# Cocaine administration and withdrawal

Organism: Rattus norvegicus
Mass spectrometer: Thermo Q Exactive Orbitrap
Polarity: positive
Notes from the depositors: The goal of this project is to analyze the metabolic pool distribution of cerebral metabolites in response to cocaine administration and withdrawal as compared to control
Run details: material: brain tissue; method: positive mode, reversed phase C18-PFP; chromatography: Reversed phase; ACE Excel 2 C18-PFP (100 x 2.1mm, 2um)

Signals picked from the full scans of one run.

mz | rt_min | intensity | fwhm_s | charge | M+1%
206.2 | 5.34 | 1.2e5 | 2 | - | -
273.1 | 5.34 | 5.3e4 | 7 | - | -
642.2 | 5.34 | 4.1e4 | 7 | 1 | 62
719.3 | 5.34 | 3.7e4 | 3 | - | -
252.3 | 5.34 | 3.5e4 | 3 | - | -
718.2 | 5.35 | 4.6e4 | 3 | - | -
207.2 | 5.35 | 3.3e4 | 5 | - | -
419.5 | 5.35 | 3.2e4 | 4 | - | -
663.5 | 5.35 | 3.7e4 | 6 | - | -
903.9 | 5.35 | 3.5e4 | 12 | - | -
304.1 | 5.36 | 1.3e5 | 2 | 1 | 34
608.2 | 5.36 | 9.6e4 | 6 | 1 | 57
289.5 | 5.36 | 8.2e4 | 2 | - | -
658.2 | 5.36 | 7.2e4 | 6 | - | -
295.2 | 5.36 | 7.2e4 | 3 | - | -
288.2 | 5.36 | 7.0e4 | 8 | - | -
309.3 | 5.36 | 6.1e4 | 2 | - | -
293.2 | 5.36 | 5.0e4 | 6 | - | -
401.4 | 5.36 | 4.1e4 | 5 | - | -
286.3 | 5.36 | 4.0e4 | 4 | - | -
665.5 | 5.36 | 3.8e4 | 4 | - | -
662.3 | 5.36 | 3.8e4 | 3 | - | -
357.3 | 5.36 | 3.8e4 | 5 | - | -
332.0 | 5.36 | 3.4e4 | 7 | - | -
906.2 | 5.36 | 3.3e4 | 3 | - | -
484.4 | 5.36 | 3.1e4 | 5 | - | -
297.5 | 5.36 | 3.0e4 | 2 | - | -
630.2 | 5.37 | 9.2e4 | 3 | 1 | 48
312.2 | 5.37 | 6.2e4 | 2 | - | -
356.3 | 5.37 | 3.9e4 | 2 | - | -
303.4 | 5.37 | 3.9e4 | 3 | - | -
792.4 | 5.37 | 3.6e4 | 4 | - | -
664.5 | 5.37 | 3.6e4 | 2 | - | -
317.3 | 5.37 | 3.4e4 | 1 | - | -
577.4 | 5.37 | 3.2e4 | 6 | - | -
576.3 | 5.37 | 3.1e4 | 3 | - | -
377.5 | 5.37 | 2.8e4 | 4 | - | -
911.6 | 5.37 | 2.8e4 | 7 | - | -
405.4 | 5.37 | 6.1e4 | 2 | - | -
400.2 | 5.37 | 3.5e4 | 3 | - | -
542.4 | 5.38 | 7.5e4 | 2 | 1 | 46
95.7 | 5.38 | 5.7e4 | 8 | - | -
532.3 | 5.38 | 3.0e4 | 4 | - | -
497.3 | 5.39 | 8.4e4 | 2 | - | -
501.4 | 5.39 | 6.4e4 | 2 | - | -
460.2 | 5.39 | 5.9e4 | 2 | - | -
439.5 | 5.39 | 4.1e4 | 4 | - | -
518.3 | 5.39 | 3.4e4 | 4 | - | -
550.1 | 5.39 | 3.1e4 | 2 | - | -
491.4 | 5.39 | 3.0e4 | 4 | - | -
245.2 | 5.39 | 1.3e5 | 2 | - | -
244.1 | 5.39 | 1.2e5 | 2 | - | -
237.1 | 5.39 | 1.1e5 | 2 | 1 | 24
535.4 | 5.39 | 1.0e5 | 2 | - | -
471.3 | 5.39 | 9.9e4 | 3 | - | -
289.0 | 5.39 | 7.1e4 | 2 | - | -
228.4 | 5.39 | 6.8e4 | 2 | - | -
464.3 | 5.39 | 6.0e4 | 4 | - | -
523.1 | 5.39 | 5.9e4 | 1 | - | -
470.0 | 5.39 | 5.2e4 | 2 | - | -
549.1 | 5.39 | 5.0e4 | 2 | - | -
246.2 | 5.39 | 4.2e4 | 3 | - | -
255.2 | 5.39 | 4.2e4 | 3 | - | -
537.3 | 5.39 | 4.1e4 | 6 | - | -
548.4 | 5.39 | 3.4e4 | 6 | - | -
658.3 | 5.41 | 6.4e4 | 4 | 1 | 53
186.2 | 5.41 | 6.2e4 | 5 | - | -
256.9 | 5.41 | 4.2e4 | 12 | - | -
666.5 | 5.41 | 3.6e4 | 2 | - | -
323.3 | 5.41 | 3.1e4 | 5 | - | -
614.5 | 5.41 | 2.9e4 | 11 | - | -
368.2 | 5.42 | 6.9e4 | 2 | - | -
444.2 | 5.42 | 5.1e4 | 3 | - | -
160.3 | 5.42 | 4.2e4 | 7 | - | -
369.3 | 5.42 | 3.6e4 | 2 | - | -
187.1 | 5.42 | 2.9e4 | 6 | - | -
494.3 | 5.43 | 8.3e4 | 2 | 1 | 38
167.1 | 5.43 | 6.9e4 | 5 | - | -
200.1 | 5.43 | 4.7e4 | 14 | - | -
316.1 | 5.43 | 4.4e4 | 5 | - | -
283.2 | 5.43 | 4.3e4 | 4 | - | -
302.1 | 5.43 | 3.8e4 | 3 | - | -
894.5 | 5.43 | 3.7e4 | 4 | 1 | 57
103.2 | 5.43 | 3.2e4 | 5 | - | -
274.3 | 5.43 | 3.0e4 | 7 | - | -
481.1 | 5.43 | 2.9e4 | 3 | - | -
306.3 | 5.43 | 2.8e4 | 5 | - | -
689.4 | 5.43 | 7.8e4 | 6 | - | -
318.2 | 5.43 | 6.5e4 | 4 | - | -
180.2 | 5.43 | 6.3e4 | 5 | - | -
185.2 | 5.43 | 5.4e4 | 5 | - | -
666.0 | 5.43 | 4.1e4 | 4 | - | -
301.2 | 5.43 | 3.8e4 | 4 | - | -
317.4 | 5.43 | 3.3e4 | 4 | - | -
315.3 | 5.43 | 3.0e4 | 3 | - | -
640.4 | 5.44 | 7.8e4 | 2 | 1 | 62
714.3 | 5.44 | 5.9e4 | 2 | - | -
684.4 | 5.44 | 4.9e4 | 4 | - | -
674.5 | 5.44 | 3.7e4 | 4 | 1 | 50
635.4 | 5.45 | 9.1e4 | 4 | - | -
678.4 | 5.45 | 6.3e4 | 3 | 1 | 67
722.5 | 5.45 | 4.3e4 | 2 | 1 | 62
766.3 | 5.45 | 3.7e4 | 2 | 1 | 67
586.4 | 5.45 | 3.7e4 | 3 | 1 | 53
546.4 | 5.46 | 8.5e4 | 2 | - | -
547.4 | 5.46 | 7.3e4 | 2 | - | -
639.5 | 5.46 | 7.2e4 | 3 | - | -
590.5 | 5.46 | 7.0e4 | 3 | - | -
544.4 | 5.46 | 6.5e4 | 2 | 1 | 47
459.3 | 5.46 | 6.5e4 | 3 | - | -
415.4 | 5.46 | 6.5e4 | 2 | 1 | 38
503.3 | 5.46 | 5.7e4 | 3 | - | -
498.3 | 5.46 | 5.6e4 | 3 | 1 | 38
591.5 | 5.46 | 5.3e4 | 3 | 1 | 40
551.5 | 5.46 | 5.2e4 | 3 | - | -
595.5 | 5.46 | 5.1e4 | 4 | - | -
282.5 | 5.46 | 4.5e4 | 4 | - | -
683.5 | 5.46 | 4.2e4 | 4 | - | -
454.4 | 5.46 | 4.1e4 | 3 | - | -
596.5 | 5.46 | 3.9e4 | 3 | - | -
643.2 | 5.46 | 3.5e4 | 6 | - | -
515.6 | 5.46 | 3.4e4 | 6 | - | -
327.3 | 5.46 | 3.2e4 | 5 | - | -
552.5 | 5.46 | 3.1e4 | 3 | - | -
589.8 | 5.46 | 3.0e4 | 1 | - | -
366.3 | 5.46 | 2.9e4 | 3 | - | -
882.1 | 5.46 | 2.8e4 | 8 | - | -
502.3 | 5.47 | 1.0e5 | 2 | - | -
458.3 | 5.47 | 8.7e4 | 2 | - | -
463.4 | 5.47 | 7.9e4 | 2 | - | -
419.4 | 5.47 | 7.5e4 | 2 | - | -
680.3 | 5.47 | 6.1e4 | 3 | - | -
370.3 | 5.47 | 4.1e4 | 3 | - | -
288.3 | 5.47 | 3.9e4 | 16 | - | -
508.5 | 5.47 | 3.5e4 | 6 | - | -
410.3 | 5.47 | 3.5e4 | 4 | 1 | 40
287.4 | 5.47 | 3.4e4 | 3 | - | -
443.5 | 5.47 | 3.4e4 | 6 | - | -
278.2 | 5.47 | 3.4e4 | 3 | - | -
385.3 | 5.47 | 2.9e4 | 4 | - | -
580.3 | 5.47 | 2.8e4 | 6 | - | -
399.4 | 5.47 | 9.1e4 | 2 | - | -
414.2 | 5.47 | 4.9e4 | 3 | - | -
500.4 | 5.47 | 4.5e4 | 3 | - | -
477.6 | 5.47 | 4.1e4 | 4 | - | -
268.7 | 5.47 | 3.4e4 | 7 | - | -
377.4 | 5.47 | 3.0e4 | 3 | - | -
393.4 | 5.47 | 2.9e4 | 4 | - | -
478.4 | 5.48 | 1.2e5 | 2 | 1 | 29
280.1 | 5.49 | 1.1e5 | 2 | - | -
272.2 | 5.49 | 1.1e5 | 4 | 1 | 26
282.1 | 5.49 | 9.9e4 | 2 | - | -
569.3 | 5.49 | 7.3e4 | 2 | 1 | 54
536.4 | 5.49 | 5.4e4 | 2 | - | -
532.6 | 5.49 | 4.0e4 | 2 | - | -
573.4 | 5.49 | 3.9e4 | 4 | - | -
516.2 | 5.49 | 3.8e4 | 6 | - | -
570.2 | 5.49 | 3.6e4 | 5 | - | -
511.6 | 5.49 | 3.3e4 | 6 | - | -
604.4 | 5.49 | 3.2e4 | 12 | - | -
574.5 | 5.49 | 3.1e4 | 3 | - | -
291.1 | 5.49 | 2.9e4 | 4 | - | -
264.5 | 5.49 | 1.3e5 | 2 | 1 | 13
283.0 | 5.49 | 3.9e4 | 3 | - | -
469.5 | 5.49 | 3.9e4 | 4 | - | -
620.3 | 5.49 | 3.6e4 | 2 | - | -
531.7 | 5.49 | 3.3e4 | 2 | - | -
621.2 | 5.49 | 3.0e4 | 4 | - | -
375.4 | 5.50 | 6.1e4 | 2 | - | -
607.6 | 5.50 | 5.8e4 | 4 | - | -
353.4 | 5.50 | 3.2e4 | 3 | - | -
661.3 | 5.52 | 1.3e5 | 4 | 1 | 47
288.1 | 5.52 | 3.4e4 | 5 | - | -
686.3 | 5.52 | 3.0e4 | 4 | - | -
642.1 | 5.53 | 1.3e5 | 5 | 1 | 36
450.3 | 5.53 | 1.2e5 | 19 | - | -
680.2 | 5.53 | 1.1e5 | 4 | 1 | 68
114.2 | 5.53 | 4.7e4 | 5 | - | -
282.5 | 5.53 | 4.0e4 | 4 | - | -
191.2 | 5.53 | 3.6e4 | 4 | - | -
660.6 | 5.53 | 2.8e4 | 4 | - | -
346.2 | 5.54 | 1.3e5 | 2 | 1 | 29
642.3 | 5.54 | 1.3e5 | 4 | 1 | 37
480.2 | 5.54 | 1.1e5 | 2 | - | -
663.4 | 5.54 | 9.8e4 | 4 | 1 | 56
351.3 | 5.54 | 5.5e4 | 2 | 1 | 33
345.4 | 5.54 | 5.2e4 | 3 | - | -
685.5 | 5.54 | 4.1e4 | 10 | - | -
722.1 | 5.54 | 3.4e4 | 3 | 1 | 57
129.2 | 5.54 | 3.0e4 | 5 | - | -
497.4 | 5.54 | 2.9e4 | 4 | - | -
633.7 | 5.54 | 6.9e4 | 4 | - | -
496.4 | 5.54 | 5.2e4 | 2 | - | -
425.4 | 5.54 | 3.8e4 | 4 | - | -
420.3 | 5.54 | 3.7e4 | 4 | - | -
292.2 | 5.55 | 5.0e4 | 2 | - | -
160.4 | 5.55 | 4.3e4 | 2 | - | -
380.3 | 5.55 | 3.9e4 | 2 | - | -
297.3 | 5.55 | 3.8e4 | 4 | - | -
429.3 | 5.55 | 3.5e4 | 5 | - | -
482.4 | 5.55 | 3.1e4 | 12 | - | -
332.1 | 5.56 | 1.1e5 | 3 | - | -
330.2 | 5.56 | 5.2e4 | 8 | - | -
314.3 | 5.56 | 3.9e4 | 4 | - | -
777.4 | 5.56 | 2.8e4 | 4 | - | -
315.2 | 5.57 | 5.2e4 | 4 | - | -
677.9 | 5.57 | 1.1e5 | 2 | - | -
544.3 | 5.57 | 7.3e4 | 1 | 1 | 36
679.5 | 5.57 | 5.7e4 | 6 | - | -
692.2 | 5.57 | 5.3e4 | 5 | - | -
309.2 | 5.57 | 5.3e4 | 3 | - | -
693.2 | 5.57 | 4.2e4 | 2 | 1 | 34
583.7 | 5.57 | 3.7e4 | 6 | - | -
359.2 | 5.57 | 3.5e4 | 5 | - | -
325.3 | 5.58 | 1.3e5 | 2 | - | -
317.3 | 5.58 | 1.2e5 | 2 | - | -
300.4 | 5.58 | 1.1e5 | 2 | - | -
502.4 | 5.58 | 1.0e5 | 2 | 1 | 35
308.4 | 5.58 | 1.0e5 | 2 | - | -
316.2 | 5.58 | 9.9e4 | 2 | - | -
318.3 | 5.58 | 7.9e4 | 2 | - | -
303.3 | 5.58 | 6.3e4 | 2 | - | -
326.3 | 5.58 | 4.8e4 | 2 | - | -
355.3 | 5.58 | 4.0e4 | 7 | - | -
959.4 | 5.58 | 2.8e4 | 5 | - | -
731.1 | 5.59 | 3.0e4 | 5 | - | -
730.0 | 5.59 | 2.9e4 | 7 | - | -
296.2 | 5.60 | 1.1e5 | 2 | - | -
422.2 | 5.60 | 7.2e4 | 2 | - | -
606.3 | 5.61 | 1.3e5 | 7 | 1 | 62
301.3 | 5.61 | 7.5e4 | 3 | - | -
427.3 | 5.61 | 5.9e4 | 3 | 1 | 35
335.3 | 5.61 | 5.6e4 | 2 | - | -
655.6 | 5.61 | 4.5e4 | 9 | - | -
333.2 | 5.61 | 3.9e4 | 3 | - | -
364.3 | 5.61 | 3.4e4 | 3 | - | -
279.3 | 5.61 | 3.4e4 | 4 | - | -
269.0 | 5.61 | 2.9e4 | 5 | - | -
665.6 | 5.62 | 4.4e4 | 10 | - | -
612.2 | 5.62 | 3.9e4 | 3 | - | -
689.6 | 5.62 | 6.0e4 | 4 | - | -
271.2 | 5.62 | 3.9e4 | 2 | - | -
640.6 | 5.63 | 5.9e4 | 12 | - | -
792.4 | 5.63 | 5.1e4 | 5 | 1 | 72
456.3 | 5.63 | 4.5e4 | 3 | - | -
461.4 | 5.63 | 3.4e4 | 6 | - | -
256.9 | 5.64 | 9.0e4 | 3 | - | -
282.5 | 5.64 | 4.7e4 | 4 | - | -
191.2 | 5.64 | 3.3e4 | 4 | - | -
403.4 | 5.64 | 2.9e4 | 3 | - | -
398.2 | 5.65 | 5.5e4 | 3 | - | -
413.3 | 5.65 | 3.1e4 | 8 | - | -
895.5 | 5.65 | 4.2e4 | 9 | - | -
663.6 | 5.65 | 4.1e4 | 7 | - | -
622.3 | 5.65 | 3.0e4 | 8 | - | -
490.6 | 5.65 | 3.0e4 | 5 | - | -
696.7 | 5.65 | 2.9e4 | 4 | - | -
521.6 | 5.65 | 2.9e4 | 6 | - | -
398.3 | 5.65 | 2.8e4 | 4 | - | -
760.5 | 5.66 | 1.3e5 | 5 | 1 | 53
343.0 | 5.66 | 1.1e5 | 3 | - | -
782.4 | 5.66 | 9.6e4 | 2 | 1 | 61
639.6 | 5.66 | 8.1e4 | 10 | - | -
346.2 | 5.66 | 7.7e4 | 2 | - | -
732.5 | 5.66 | 7.6e4 | 5 | 1 | 66
661.5 | 5.66 | 6.8e4 | 9 | - | -
351.3 | 5.66 | 6.7e4 | 3 | - | -
565.2 | 5.66 | 5.7e4 | 3 | - | -
754.5 | 5.66 | 4.9e4 | 3 | - | -
755.5 | 5.66 | 4.7e4 | 2 | 1 | 47
680.4 | 5.66 | 3.7e4 | 3 | 1 | 58
340.2 | 5.66 | 3.5e4 | 3 | - | -
299.3 | 5.66 | 3.5e4 | 4 | - | -
591.4 | 5.66 | 3.5e4 | 6 | - | -
864.7 | 5.66 | 3.4e4 | 3 | - | -
698.4 | 5.66 | 3.4e4 | 10 | 1 | 55
752.0 | 5.66 | 3.4e4 | 5 | - | -
562.5 | 5.66 | 3.0e4 | 4 | - | -
552.6 | 5.66 | 3.0e4 | 2 | - | -
704.4 | 5.66 | 3.0e4 | 4 | - | -
384.2 | 5.66 | 2.9e4 | 3 | - | -
730.6 | 5.66 | 2.9e4 | 6 | - | -
344.3 | 5.67 | 1.0e5 | 3 | - | -
648.5 | 5.67 | 8.9e4 | 3 | - | -
345.1 | 5.67 | 7.0e4 | 3 | - | -
563.2 | 5.67 | 6.2e4 | 3 | 1 | 36
641.7 | 5.67 | 6.2e4 | 3 | - | -
341.1 | 5.67 | 5.9e4 | 3 | - | -
713.4 | 5.67 | 5.5e4 | 2 | 1 | 68
710.3 | 5.67 | 5.1e4 | 3 | 1 | 44
903.8 | 5.67 | 4.9e4 | 5 | - | -
947.2 | 5.67 | 4.2e4 | 2 | - | -
480.3 | 5.67 | 4.2e4 | 2 | - | -
567.4 | 5.67 | 3.7e4 | 2 | - | -
464.2 | 5.67 | 2.8e4 | 6 | - | -
342.2 | 5.67 | 7.5e4 | 3 | - | -
708.4 | 5.67 | 6.3e4 | 2 | 1 | 60
613.5 | 5.67 | 4.4e4 | 6 | - | -
881.8 | 5.67 | 4.2e4 | 6 | 1 | 68
547.4 | 5.67 | 4.0e4 | 4 | - | -
766.3 | 5.67 | 3.0e4 | 5 | - | -
909.0 | 5.67 | 3.0e4 | 5 | - | -
331.3 | 5.68 | 4.2e4 | 6 | - | -
683.3 | 5.68 | 3.3e4 | 3 | - | -
363.3 | 5.68 | 3.1e4 | 7 | - | -
336.3 | 5.68 | 2.9e4 | 10 | - | -
322.2 | 5.69 | 1.3e5 | 2 | 1 | 29
327.3 | 5.69 | 1.2e5 | 2 | 1 | 29
305.3 | 5.69 | 5.4e4 | 2 | - | -
361.2 | 5.69 | 5.1e4 | 2 | - | -
373.6 | 5.71 | 5.9e4 | 4 | - | -
357.2 | 5.72 | 9.7e4 | 2 | 1 | 30
298.3 | 5.72 | 5.5e4 | 3 | - | -
617.6 | 5.72 | 4.4e4 | 4 | - | -
993.8 | 5.72 | 3.6e4 | 5 | - | -
478.1 | 5.72 | 3.0e4 | 4 | - | -
679.6 | 5.72 | 2.8e4 | 4 | - | -
337.3 | 5.72 | 1.1e5 | 3 | 1 | 27
734.5 | 5.72 | 9.4e4 | 3 | - | -
614.6 | 5.72 | 5.3e4 | 2 | - | -
303.3 | 5.72 | 4.3e4 | 3 | - | -
339.3 | 5.72 | 4.2e4 | 3 | - | -
736.7 | 5.72 | 3.6e4 | 4 | - | -
281.3 | 5.72 | 3.4e4 | 7 | - | -
619.5 | 5.72 | 3.1e4 | 5 | - | -
565.9 | 5.72 | 3.0e4 | 2 | - | -
584.1 | 5.73 | 1.1e5 | 4 | 1 | 37
353.3 | 5.73 | 9.5e4 | 2 | - | -
879.8 | 5.73 | 6.2e4 | 6 | - | -
890.2 | 5.73 | 5.0e4 | 3 | - | -
641.2 | 5.73 | 4.7e4 | 3 | - | -
878.7 | 5.73 | 4.2e4 | 4 | - | -
366.5 | 5.73 | 3.6e4 | 4 | - | -
697.6 | 5.73 | 3.2e4 | 6 | - | -
804.5 | 5.73 | 3.1e4 | 5 | 1 | 58
549.1 | 5.73 | 3.1e4 | 3 | - | -
881.5 | 5.73 | 3.1e4 | 6 | - | -
297.4 | 5.73 | 2.9e4 | 3 | - | -
695.5 | 5.73 | 2.9e4 | 14 | - | -
699.1 | 5.73 | 2.8e4 | 5 | - | -
659.5 | 5.73 | 2.8e4 | 6 | - | -
539.3 | 5.74 | 6.7e4 | 5 | 1 | 53
684.3 | 5.74 | 5.4e4 | 5 | - | -
314.5 | 5.74 | 4.7e4 | 2 | - | -
909.5 | 5.75 | 2.9e4 | 10 | - | -
389.4 | 5.76 | 3.5e4 | 2 | - | -
369.4 | 5.77 | 9.4e4 | 12 | - | -
721.3 | 5.77 | 8.6e4 | 2 | 1 | 54
381.4 | 5.77 | 7.7e4 | 3 | - | -
370.3 | 5.77 | 6.0e4 | 3 | - | -
361.3 | 5.77 | 5.1e4 | 4 | - | -
308.3 | 5.77 | 4.2e4 | 4 | - | -
905.9 | 5.77 | 3.5e4 | 7 | - | -
720.5 | 5.77 | 3.3e4 | 4 | - | -
537.5 | 5.77 | 3.1e4 | 12 | - | -
780.4 | 5.77 | 3.1e4 | 6 | - | -
864.7 | 5.77 | 3.0e4 | 12 | - | -
440.3 | 5.77 | 2.8e4 | 2 | - | -
786.5 | 5.77 | 5.4e4 | 5 | - | -
882.2 | 5.78 | 3.9e4 | 7 | - | -
210.2 | 5.78 | 3.2e4 | 17 | - | -
363.2 | 5.79 | 3.8e4 | 2 | - | -
300.3 | 5.80 | 1.1e5 | 2 | - | -
566.3 | 5.80 | 9.3e4 | 5 | 1 | 51
315.1 | 5.80 | 7.4e4 | 2 | - | -
164.9 | 5.80 | 7.3e4 | 8 | - | -
798.0 | 5.80 | 3.6e4 | 4 | 1 | 36
787.5 | 5.80 | 3.4e4 | 7 | 1 | 52
283.0 | 5.81 | 4.5e4 | 3 | - | -
288.3 | 5.81 | 3.7e4 | 7 | - | -
697.9 | 5.81 | 3.0e4 | 6 | - | -
565.5 | 5.81 | 2.9e4 | 7 | - | -
332.1 | 5.82 | 7.2e4 | 3 | - | -
103.2 | 5.82 | 3.5e4 | 16 | - | -
187.1 | 5.82 | 2.9e4 | 17 | - | -
129.2 | 5.82 | 2.8e4 | 23 | - | -
641.7 | 5.83 | 5.2e4 | 7 | - | -
614.3 | 5.84 | 3.9e4 | 8 | - | -
745.4 | 5.85 | 6.0e4 | 5 | - | -
613.5 | 5.85 | 4.7e4 | 3 | - | -
581.6 | 5.85 | 4.6e4 | 2 | - | -
598.7 | 5.85 | 4.5e4 | 3 | - | -
830.5 | 5.85 | 3.2e4 | 3 | 1 | 62
663.4 | 5.85 | 3.2e4 | 4 | - | -
377.0 | 5.85 | 6.8e4 | 2 | - | -
758.5 | 5.85 | 6.5e4 | 4 | 1 | 53
631.6 | 5.85 | 5.9e4 | 6 | - | -
894.5 | 5.85 | 5.5e4 | 21 | - | -
809.7 | 5.85 | 5.4e4 | 2 | - | -
698.4 | 5.85 | 4.6e4 | 4 | 1 | 46
766.3 | 5.85 | 4.3e4 | 5 | 1 | 66
600.6 | 5.85 | 4.2e4 | 2 | - | -
375.2 | 5.85 | 4.1e4 | 3 | - | -
160.3 | 5.85 | 3.9e4 | 12 | - | -
408.2 | 5.85 | 3.6e4 | 3 | - | -
589.5 | 5.85 | 3.6e4 | 3 | 1 | 58
823.7 | 5.85 | 3.3e4 | 4 | - | -
808.6 | 5.85 | 3.1e4 | 7 | - | -
697.4 | 5.85 | 3.1e4 | 6 | - | -
855.3 | 5.85 | 2.8e4 | 4 | - | -
